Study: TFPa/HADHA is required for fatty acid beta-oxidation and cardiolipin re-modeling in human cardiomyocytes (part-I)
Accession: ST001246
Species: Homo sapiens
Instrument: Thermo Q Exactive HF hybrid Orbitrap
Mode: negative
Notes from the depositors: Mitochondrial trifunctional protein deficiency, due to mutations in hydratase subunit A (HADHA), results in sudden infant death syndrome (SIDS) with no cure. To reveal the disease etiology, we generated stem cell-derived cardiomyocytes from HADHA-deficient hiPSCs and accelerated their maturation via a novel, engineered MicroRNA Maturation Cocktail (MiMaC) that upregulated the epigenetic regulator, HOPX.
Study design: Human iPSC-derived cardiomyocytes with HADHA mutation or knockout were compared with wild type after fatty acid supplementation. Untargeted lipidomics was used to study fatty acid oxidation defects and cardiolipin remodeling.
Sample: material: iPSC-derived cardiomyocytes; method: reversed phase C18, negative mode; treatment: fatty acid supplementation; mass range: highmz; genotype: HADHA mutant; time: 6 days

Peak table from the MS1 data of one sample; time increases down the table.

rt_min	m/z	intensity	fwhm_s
4.75	1474.0510	2.0e4	1
4.75	1449.0820	1.6e4	1
4.76	1505.1288	1.9e4	3
4.76	1599.1130	1.6e4	2
4.76	1519.1553	2.5e4	1
4.76	1580.1219	1.9e4	2
4.76	1608.1174	1.8e4	1
4.76	1499.0712	4.6e4	3
4.77	1593.0918	1.2e5	2
4.77	1745.0639	2.6e4	2
4.77	1500.0653	3.5e4	3
4.78	1663.1313	3.2e4	2
4.78	1723.0959	8.8e4	2
4.78	1719.1508	7.3e4	2
4.78	1616.1544	6.8e4	3
4.78	1659.0827	3.3e4	3
4.78	1576.0790	2.9e4	4
4.78	1679.0736	2.6e4	2
4.78	1706.1095	2.1e4	2
4.78	1557.1298	2.0e4	4
4.78	1684.1193	1.8e4	2
4.78	1653.1178	8.7e4	2
4.78	1687.0998	7.9e4	2
4.78	1495.0537	7.2e4	3
4.78	1675.0959	6.9e4	3
4.78	1590.1108	5.6e4	2
4.78	1824.1339	4.1e4	2
4.78	1749.1107	3.7e4	3
4.78	1674.0648	3.6e4	3
4.78	1699.0926	3.5e4	2
4.78	1604.1169	3.4e4	9
4.78	1769.0974	3.3e4	2
4.78	1730.1409	3.2e4	3
4.78	1783.1218	2.9e4	2
4.78	1874.1028	2.0e4	2
4.78	1406.0322	1.6e4	3
4.78	1880.1181	4.2e4	2
4.78	1775.1269	2.3e4	2
4.78	1560.0401	1.9e4	2
4.79	1651.0818	1.1e5	2
4.79	1689.1185	1.1e5	2
4.79	1494.0505	8.0e4	3
4.79	1716.1538	4.8e4	2
4.79	1657.0622	3.2e4	3
4.79	1602.0675	3.0e4	2
4.79	1748.0944	2.8e4	3
4.79	1405.0281	2.1e4	3
4.79	1561.0500	2.1e4	2
4.79	1828.1600	2.0e4	2
4.79	1746.1674	1.6e4	2
4.79	1261.8059	9.8e4	4
4.79	1776.4262	2.8e4	2
4.79	1774.1205	2.2e4	3
4.79	1213.7569	2.0e4	2
4.80	1635.0810	1.1e5	2
4.80	1536.0351	6.5e4	3
4.80	1496.0583	4.2e4	2
4.80	1534.0360	4.2e4	2
4.80	1586.0509	3.2e4	4
4.80	1658.0612	3.2e4	3
4.80	1777.5132	1.8e4	2
4.80	1484.0105	1.8e4	2
4.80	1827.1340	1.5e4	4
4.80	1814.0925	1.5e4	2
4.81	1592.1528	8.2e4	2
4.81	1455.0482	5.7e4	6
4.81	1441.9999	4.4e4	3
4.81	1444.0250	2.6e4	4
4.81	1445.0469	1.7e4	10
4.81	1695.1424	1.0e5	3
4.81	1737.1166	3.9e4	2
4.82	1584.0440	2.5e4	3
4.82	1425.0797	2.4e4	3
4.82	1254.7647	1.9e4	3
4.82	1699.1551	1.6e4	2
4.83	1531.1453	3.6e4	2
4.83	1227.7491	2.4e4	2
4.84	1690.1241	1.2e5	3
4.84	1612.1394	6.7e4	2
4.84	1655.1319	5.8e4	7
4.84	1548.0746	4.7e4	3
4.84	1456.0479	4.3e4	5
4.84	1562.1184	2.4e4	4
4.84	1551.0778	2.4e4	3
4.84	1477.0246	2.2e4	3
4.84	1621.8827	1.8e4	3
4.84	1627.1390	6.8e4	4
4.84	1956.8891	4.6e4	3
4.84	1468.0176	3.9e4	3
4.84	1495.1444	3.1e4	4
4.84	1708.1332	1.9e4	4
4.84	1228.7518	1.8e4	2
4.84	1633.1596	1.6e4	3
4.84	1919.3853	2.2e4	3
4.85	1457.0485	1.8e4	6
4.85	1667.1598	1.6e4	1
4.85	1968.8899	2.1e4	2
4.85	1957.8925	1.1e5	3
4.85	1981.8981	5.1e4	2
4.85	1933.3868	3.5e4	5
